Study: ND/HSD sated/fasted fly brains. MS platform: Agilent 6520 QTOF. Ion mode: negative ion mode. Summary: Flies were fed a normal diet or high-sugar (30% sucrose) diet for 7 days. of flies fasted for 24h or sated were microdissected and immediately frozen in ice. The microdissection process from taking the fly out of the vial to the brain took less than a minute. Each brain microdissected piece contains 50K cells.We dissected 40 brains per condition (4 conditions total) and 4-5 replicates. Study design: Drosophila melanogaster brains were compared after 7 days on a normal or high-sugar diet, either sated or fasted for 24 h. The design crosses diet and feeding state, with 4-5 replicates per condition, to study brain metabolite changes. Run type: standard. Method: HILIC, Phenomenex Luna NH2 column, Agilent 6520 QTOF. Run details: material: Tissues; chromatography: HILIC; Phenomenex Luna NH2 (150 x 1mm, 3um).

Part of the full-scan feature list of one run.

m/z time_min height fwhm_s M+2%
268.899 16.42 7.9e2 34 -
283.263 16.43 8.8e2 46 -
354.854 16.43 7.2e2 45 -
188.901 16.43 6.7e2 23 -
176.931 16.47 6.5e2 11 -
294.888 16.48 1.8e3 40 -
371.866 16.48 6.9e2 39 -
380.905 16.48 6.6e2 21 -
141.016 16.50 9.7e2 22 -
194.937 16.52 1.4e3 26 -
268.902 16.52 7.0e2 12 -
365.887 16.53 9.2e2 42 -
283.265 16.53 7.5e2 37 -
983.997 16.57 8.7e2 56 -
248.871 16.58 6.5e2 21 -
173.076 16.60 6.1e2 21 -
325.021 16.62 6.3e2 24 -
270.886 16.63 1.2e3 28 -
196.904 16.65 1.3e3 31 -
325.015 16.65 6.9e2 14 -
312.901 16.67 1.3e3 61 -
346.880 16.67 6.5e2 13 -
268.900 16.68 7.6e2 38 -
188.903 16.70 7.7e2 39 -
138.940 16.72 1.3e3 70 -
518.852 16.72 6.8e2 21 -
290.908 16.72 6.6e2 24 -
249.025 16.72 6.2e2 12 -
440.873 16.75 9.2e2 26 -
257.926 16.77 8.1e2 19 -
442.866 16.82 1.3e3 92 -
444.864 16.82 7.9e2 50 -
346.878 16.82 6.1e2 21 -
983.998 16.83 1.1e3 15 -
430.835 16.83 1.0e3 39 -
270.931 16.83 6.5e2 17 -
414.875 16.85 7.6e2 6 -
372.865 16.87 7.1e2 14 -
209.932 16.87 6.5e2 16 -
490.802 16.87 6.3e2 37 -
